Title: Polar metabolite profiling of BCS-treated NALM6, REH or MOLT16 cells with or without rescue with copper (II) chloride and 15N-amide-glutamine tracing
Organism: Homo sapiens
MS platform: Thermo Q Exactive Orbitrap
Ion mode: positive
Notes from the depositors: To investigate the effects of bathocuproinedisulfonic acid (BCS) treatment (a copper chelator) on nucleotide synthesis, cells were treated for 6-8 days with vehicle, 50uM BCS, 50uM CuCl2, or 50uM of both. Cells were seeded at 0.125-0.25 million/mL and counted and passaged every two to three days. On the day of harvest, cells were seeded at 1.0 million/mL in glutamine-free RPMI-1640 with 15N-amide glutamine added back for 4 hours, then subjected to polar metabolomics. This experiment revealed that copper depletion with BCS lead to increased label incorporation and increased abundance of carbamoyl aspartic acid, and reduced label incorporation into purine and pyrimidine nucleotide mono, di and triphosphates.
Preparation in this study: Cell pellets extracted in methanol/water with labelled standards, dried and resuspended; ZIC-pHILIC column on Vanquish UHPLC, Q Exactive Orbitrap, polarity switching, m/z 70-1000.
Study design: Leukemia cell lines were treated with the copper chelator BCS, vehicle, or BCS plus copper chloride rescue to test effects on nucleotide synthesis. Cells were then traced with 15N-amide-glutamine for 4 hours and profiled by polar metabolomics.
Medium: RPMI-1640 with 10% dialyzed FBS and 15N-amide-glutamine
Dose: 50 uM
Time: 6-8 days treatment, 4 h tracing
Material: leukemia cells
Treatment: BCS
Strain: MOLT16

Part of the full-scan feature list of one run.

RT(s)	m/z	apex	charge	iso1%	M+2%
487	124.081	2.9e5	-	-	-
487	203.056	2.6e5	-	-	-
487	101.035	2.2e5	-	-	-
487	460.203	1.9e5	-	-	-
487	421.334	1.6e5	-	-	-
487	251.185	1.4e5	-	-	-
487	178.035	1.3e5	-	-	-
488	203.077	2.9e5	-	-	-
488	123.041	2.7e5	-	-	-
488	810.129	2.6e5	-	-	-
488	237.108	2.4e5	-	-	-
488	461.358	2.1e5	-	-	-
488	164.067	1.8e5	-	-	-
488	374.118	1.5e5	-	-	-
488	286.065	1.4e5	-	-	-
490	256.045	7.5e5	-	-	-
490	403.097	6.1e5	-	-	-
490	271.092	5.3e5	-	-	-
490	286.102	5.0e5	-	-	-
490	230.066	5.0e5	-	-	-
490	172.061	4.3e5	-	-	-
490	520.105	3.3e5	-	-	-
490	216.050	2.9e5	-	-	-
490	356.108	2.0e5	-	-	-
490	307.039	2.0e5	-	-	-
490	243.047	2.0e5	-	-	-
490	384.091	1.7e5	-	-	-
490	185.046	1.6e5	-	-	-
490	130.159	1.4e5	-	-	-
490	306.128	1.1e5	-	-	-
491	121.040	9.2e5	-	-	-
491	204.064	3.6e5	-	-	-
491	175.098	2.1e5	-	-	-
491	279.118	1.6e5	-	-	-
493	97.076	9.8e5	-	-	-
493	128.082	9.0e5	-	-	-
493	99.092	7.8e5	-	-	-
493	86.079	7.8e5	-	-	-
493	89.071	6.9e5	-	-	-
493	123.056	6.7e5	-	-	-
493	194.140	6.6e5	-	-	-
493	115.087	6.6e5	-	-	-
493	87.055	6.4e5	-	-	-
493	109.076	5.0e5	-	-	-
493	76.039	4.6e5	-	-	-
493	180.125	4.4e5	-	-	-
493	192.041	4.0e5	-	-	-
493	86.084	3.9e5	-	-	-
493	158.093	3.9e5	-	-	-
493	176.093	3.1e5	-	-	-
493	359.038	2.9e5	-	-	-
493	231.135	2.1e5	-	-	-
493	217.119	2.0e5	-	-	-
493	186.053	1.9e5	-	-	-
493	182.093	1.8e5	-	-	-
493	233.151	1.6e5	-	-	-
493	121.076	1.4e5	-	-	-
493	138.086	1.3e5	-	-	-
493	141.114	1.1e5	-	-	-
494	136.087	8.1e5	-	-	-
494	149.035	4.5e5	-	-	-
494	269.076	3.7e5	-	-	-
494	152.082	3.7e5	-	-	-
494	84.056	3.1e5	-	-	-
494	129.122	2.8e5	-	-	-
494	219.135	2.8e5	-	-	-
494	295.112	2.4e5	-	-	-
494	109.040	2.4e5	-	-	-
494	280.102	2.0e5	-	-	-
494	235.130	1.2e5	-	-	-
496	98.048	7.8e5	-	-	-
496	112.051	7.1e5	-	-	-
496	72.068	7.0e5	-	-	-
496	138.066	6.7e5	-	-	-
496	99.068	5.8e5	-	-	-
496	124.051	4.6e5	-	-	-
496	121.064	3.3e5	-	-	-
496	116.082	3.2e5	-	-	-
496	82.053	2.5e5	-	-	-
496	193.109	2.2e5	-	-	-
496	120.056	2.0e5	-	-	-
496	124.123	1.9e5	-	-	-
496	238.082	1.8e5	-	-	-
496	192.062	1.6e5	-	-	-
496	168.012	1.5e5	-	-	-
497	247.057	9.0e5	-	-	-
497	194.055	8.7e5	-	-	-
497	160.061	4.2e5	-	-	-
497	331.043	2.7e5	-	-	-
497	193.048	2.3e5	-	-	-
497	438.099	2.3e5	-	-	-
497	269.039	2.0e5	-	-	-
497	180.096	1.9e5	-	-	-
497	325.007	1.8e5	-	-	-
497	528.101	1.6e5	-	-	-
497	349.086	1.6e5	-	-	-
497	362.107	1.1e5	-	-	-
499	354.082	7.1e5	-	-	-
499	192.043	4.5e5	-	-	-
499	102.066	3.9e5	-	-	-
499	180.087	2.6e5	-	-	-
499	145.097	1.7e5	-	-	-
499	254.069	1.5e5	-	-	-
499	209.104	1.3e5	-	-	-
499	102.092	1.3e5	-	-	-
499	195.088	1.2e5	-	-	-
500	84.044	8.8e5	-	-	-
500	210.061	5.5e5	-	-	-
500	326.088	3.0e5	-	-	-
500	290.098	1.5e5	-	-	-
501	236.076	7.0e5	-	-	-
501	235.092	6.4e5	-	-	-
501	298.093	3.9e5	-	-	-
501	213.099	3.6e5	-	-	-
501	319.123	3.6e5	-	-	-
501	199.072	2.8e5	-	-	-
501	216.087	2.7e5	-	-	-
501	220.119	2.5e5	-	-	-
501	231.110	2.2e5	-	-	-
501	399.086	2.1e5	-	-	-
501	150.066	2.1e5	-	-	-
501	332.108	1.9e5	-	-	-
501	300.993	1.9e5	-	-	-
501	291.081	1.7e5	-	-	-
501	301.102	1.7e5	-	-	-
501	332.060	1.5e5	-	-	-
501	340.112	1.4e5	-	-	-
501	124.075	1.3e5	-	-	-
503	129.102	5.5e5	-	-	-
503	666.131	3.2e5	-	-	-
503	303.048	3.2e5	-	-	-
503	181.061	2.2e5	-	-	-
503	197.140	2.0e5	-	-	-
503	262.102	1.8e5	-	-	-
503	336.073	1.4e5	-	-	-
504	197.104	4.6e5	-	-	-
504	176.106	1.5e5	-	-	-
506	113.071	9.2e5	-	-	-
506	167.129	8.9e5	-	-	-
506	154.098	8.9e5	-	-	-
506	155.093	8.6e5	-	-	-
506	86.079	8.3e5	-	-	-
506	169.109	8.3e5	-	-	-
506	139.098	8.1e5	-	-	-
506	150.103	7.7e5	-	-	-
506	152.118	6.7e5	-	-	-
506	181.109	6.0e5	-	-	-
506	126.066	6.0e5	-	-	-
506	169.145	6.0e5	-	-	-
506	127.087	5.8e5	-	-	-
506	144.113	4.9e5	-	-	-
506	144.077	4.8e5	-	-	-
506	183.124	4.4e5	-	-	-
506	183.088	4.3e5	-	-	-
506	171.124	3.8e5	-	-	-
506	179.129	3.3e5	-	-	-
506	154.134	3.2e5	-	-	-
506	168.113	3.2e5	-	-	-
506	115.050	2.9e5	-	-	-
506	277.128	2.4e5	-	-	-
506	101.108	2.4e5	-	-	-
506	185.104	2.4e5	-	-	-
506	208.156	2.3e5	-	-	-
506	160.108	2.0e5	-	-	-
506	182.104	1.9e5	-	-	-
506	107.061	1.9e5	-	-	-
506	332.096	1.9e5	-	-	-
506	193.145	1.8e5	-	-	-
506	142.134	1.8e5	-	-	-
506	170.129	1.7e5	-	-	-
506	189.114	1.6e5	-	-	-
506	130.134	1.6e5	-	-	-
506	141.114	1.5e5	-	-	-
506	97.040	1.3e5	-	-	-
506	154.061	1.3e5	-	-	-
507	359.071	9.9e5	1	17	-
507	192.125	7.9e5	-	-	-
507	155.129	7.2e5	-	-	-
507	97.064	7.0e5	-	-	-
507	114.066	6.8e5	-	-	-
507	114.103	6.3e5	-	-	-
507	72.068	6.1e5	-	-	-
507	140.118	5.9e5	-	-	-
507	99.068	5.3e5	-	-	-
507	165.078	5.2e5	-	-	-
507	410.082	4.0e5	-	-	-
507	156.113	3.9e5	-	-	-
507	333.092	3.6e5	-	-	-
507	315.080	3.5e5	-	-	-
507	177.114	3.5e5	-	-	-
507	96.056	3.2e5	-	-	-
507	208.119	3.1e5	-	-	-
507	381.053	2.9e5	-	-	-
507	196.156	2.9e5	-	-	-
507	210.135	2.8e5	-	-	-
507	463.119	2.8e5	-	-	-
507	206.140	2.7e5	-	-	-
507	125.107	2.6e5	-	-	-
507	127.098	2.4e5	-	-	-
507	112.095	2.4e5	-	-	-
507	123.092	2.3e5	-	-	-
507	204.125	2.3e5	-	-	-
507	152.101	2.2e5	-	-	-
507	185.140	2.1e5	-	-	-
507	157.109	2.1e5	-	-	-
507	181.145	2.1e5	-	-	-
507	171.088	1.9e5	-	-	-
507	191.130	1.9e5	-	-	-
507	224.114	1.5e5	-	-	-
509	125.082	5.6e5	-	-	-
509	513.147	2.6e5	-	-	-
509	345.102	2.4e5	-	-	-
509	346.087	2.3e5	-	-	-
509	488.151	2.1e5	-	-	-
509	231.135	1.5e5	-	-	-
509	168.066	1.4e5	-	-	-
509	335.107	1.3e5	-	-	-
510	346.123	2.2e5	-	-	-
512	191.067	9.0e5	-	-	-
512	104.071	7.5e5	-	-	-
512	277.102	7.4e5	-	-	-
512	264.071	6.4e5	-	-	-
512	164.056	4.5e5	-	-	-
512	190.072	4.2e5	-	-	-
512	209.077	4.1e5	-	-	-
512	261.071	3.3e5	-	-	-
512	150.076	3.3e5	-	-	-
512	146.045	3.3e5	-	-	-
512	204.050	2.9e5	-	-	-
512	223.092	2.4e5	-	-	-
512	195.062	2.1e5	-	-	-
512	243.061	1.9e5	-	-	-
512	343.074	1.8e5	-	-	-
512	144.982	1.7e5	-	-	-
512	241.082	1.6e5	-	-	-
512	234.061	1.6e5	-	-	-
512	211.072	1.5e5	-	-	-
512	186.040	1.5e5	-	-	-
512	290.086	1.4e5	-	-	-
512	267.118	1.3e5	-	-	-
512	201.051	1.3e5	-	-	-
513	147.029	7.1e5	-	-	-
513	202.072	7.0e5	-	-	-
513	111.067	6.4e5	-	-	-
513	188.056	6.1e5	-	-	-
513	158.154	4.8e5	-	-	-
513	302.097	4.1e5	-	-	-
513	208.082	3.6e5	-	-	-
513	288.070	2.9e5	-	-	-
513	176.056	1.9e5	-	-	-
513	231.061	1.8e5	-	-	-
513	158.045	1.8e5	-	-	-
513	129.018	1.8e5	-	-	-
513	291.051	1.7e5	-	-	-
513	286.055	1.6e5	-	-	-
513	98.067	1.5e5	-	-	-
513	246.001	1.5e5	-	-	-
513	228.062	1.4e5	-	-	-
515	148.061	1.0e6	-	-	-
515	166.071	9.7e5	-	-	-
515	194.066	9.3e5	-	-	-
515	238.092	6.9e5	-	-	-
515	236.014	6.0e5	-	-	-
515	292.113	5.2e5	-	-	-
515	214.032	4.9e5	-	-	-
515	364.097	4.2e5	-	-	-
515	190.109	4.2e5	-	-	-
515	337.087	2.5e5	-	-	-
515	146.048	2.4e5	-	-	-
515	124.096	2.0e5	-	-	-
515	239.139	1.8e5	-	-	-
515	237.108	1.5e5	-	-	-
516	232.042	1.1e6	-	-	-
516	201.087	9.9e5	-	-	-
516	265.102	5.4e5	-	-	-
516	266.086	5.4e5	-	-	-
516	206.066	4.4e5	-	-	-
516	316.063	4.0e5	-	-	-
516	268.102	4.0e5	-	-	-
516	318.080	3.0e5	-	-	-
516	297.068	2.8e5	-	-	-
516	364.067	2.6e5	-	-	-
516	175.072	2.6e5	-	-	-
516	162.040	2.5e5	-	-	-
516	464.083	1.9e5	-	-	-
516	347.058	1.9e5	-	-	-
516	368.038	1.8e5	-	-	-
516	179.041	1.8e5	-	-	-
516	274.091	1.8e5	-	-	-
516	314.097	1.7e5	-	-	-
516	291.068	1.6e5	-	-	-
516	184.024	1.6e5	-	-	-
516	232.093	1.5e5	-	-	-
516	156.066	1.3e5	-	-	-
518	321.091	6.5e5	-	-	-
518	336.052	2.9e5	-	-	-
518	340.076	2.8e5	-	-	-
518	174.998	2.2e5	-	-	-
518	342.042	2.0e5	-	-	-
518	124.040	1.5e5	-	-	-
518	260.087	1.4e5	-	-	-
518	401.067	1.4e5	-	-	-
519	709.069	8.1e5	-	-	-
519	717.058	6.9e5	-	-	-
519	338.049	6.8e5	-	-	-
519	340.046	4.3e5	-	-	-
519	719.055	3.2e5	-	-	-
519	444.055	2.0e5	-	-	-
519	124.072	1.9e5	-	-	-
519	404.128	1.8e5	-	-	-
519	177.044	1.6e5	-	-	-
519	456.070	1.5e5	-	-	-
519	760.578	1.5e5	-	-	-
519	332.145	1.3e5	-	-	-
519	205.082	1.3e5	-	-	-
521	107.066	7.4e5	-	-	-
521	78.067	6.2e5	-	-	-
521	197.056	3.0e5	-	-	-
521	349.123	3.0e5	-	-	-
521	218.113	1.5e5	-	-	-
521	170.045	1.4e5	-	-	-
521	310.124	1.3e5	-	-	-
522	106.086	4.6e5	-	-	-
522	411.120	3.7e5	-	-	-
522	405.113	2.6e5	-	-	-
522	338.097	2.6e5	-	-	-
522	143.045	2.5e5	-	-	-
522	111.019	1.7e5	-	-	-
522	168.049	1.5e5	-	-	-
522	290.240	1.4e5	-	-	-
522	301.102	1.1e5	-	-	-
522	227.184	9.4e4	-	-	-
523	255.058	4.0e5	-	-	-
523	149.035	1.7e5	-	-	-
523	241.022	1.2e5	-	-	-
523	329.004	1.2e5	-	-	-
525	125.000	9.6e5	-	-	-
525	499.216	3.0e5	-	-	-
525	361.086	2.9e5	-	-	-
525	98.984	2.6e5	-	-	-
525	189.196	2.1e5	-	-	-
526	362.082	9.0e5	-	-	-
526	114.055	5.6e5	-	-	-
526	284.105	5.1e5	-	-	-
526	133.063	2.7e5	-	-	-
526	461.358	1.7e5	-	-	-
526	294.108	1.6e5	-	-	-
526	444.379	1.6e5	-	-	-
528	390.059	3.5e5	-	-	-
528	515.213	3.3e5	-	-	-
528	98.984	3.2e5	-	-	-
528	296.064	3.1e5	-	-	-
528	721.504	2.9e5	-	-	-
528	135.081	2.8e5	-	-	-
528	123.041	2.7e5	-	-	-
528	314.107	2.3e5	-	-	-
528	457.303	2.1e5	-	-	-
528	399.249	2.1e5	-	-	-
528	460.203	1.9e5	-	-	-
528	163.133	1.9e5	-	-	-
528	151.087	1.7e5	-	-	-
528	128.143	1.6e5	-	-	-
528	88.022	1.6e5	-	-	-
528	166.062	1.5e5	-	-	-
528	244.092	1.4e5	-	-	-
528	138.055	1.2e5	-	-	-
529	86.079	9.9e5	-	-	-
529	113.107	8.9e5	-	-	-
529	99.092	7.8e5	-	-	-
529	259.107	7.0e5	-	-	-
529	666.131	6.2e5	-	-	-
529	296.096	5.6e5	-	-	-
529	76.039	5.4e5	-	-	-
529	129.122	3.8e5	-	-	-
529	293.086	3.8e5	-	-	-
529	100.087	3.7e5	-	-	-
529	135.096	3.3e5	-	-	-
529	210.135	2.4e5	-	-	-
529	71.073	2.2e5	-	-	-
529	322.123	2.0e5	-	-	-
529	393.101	1.9e5	-	-	-
529	158.081	1.8e5	-	-	-
529	113.035	1.5e5	-	-	-
529	158.129	1.4e5	-	-	-
529	222.135	1.3e5	-	-	-
529	162.090	1.3e5	-	-	-
529	318.078	1.3e5	-	-	-
529	72.081	1.2e5	-	-	-
529	150.128	1.1e5	-	-	-
529	300.070	1.1e5	-	-	-
529	315.068	1.1e5	-	-	-
529	199.061	1.0e5	-	-	-
529	164.118	9.9e4	-	-	-
529	128.107	9.7e4	-	-	-
531	251.123	5.8e5	-	-	-
531	432.142	4.6e5	-	-	-
531	86.096	3.1e5	-	-	-
531	408.112	2.2e5	-	-	-
531	252.120	2.1e5	-	-	-
531	191.129	1.2e5	-	-	-
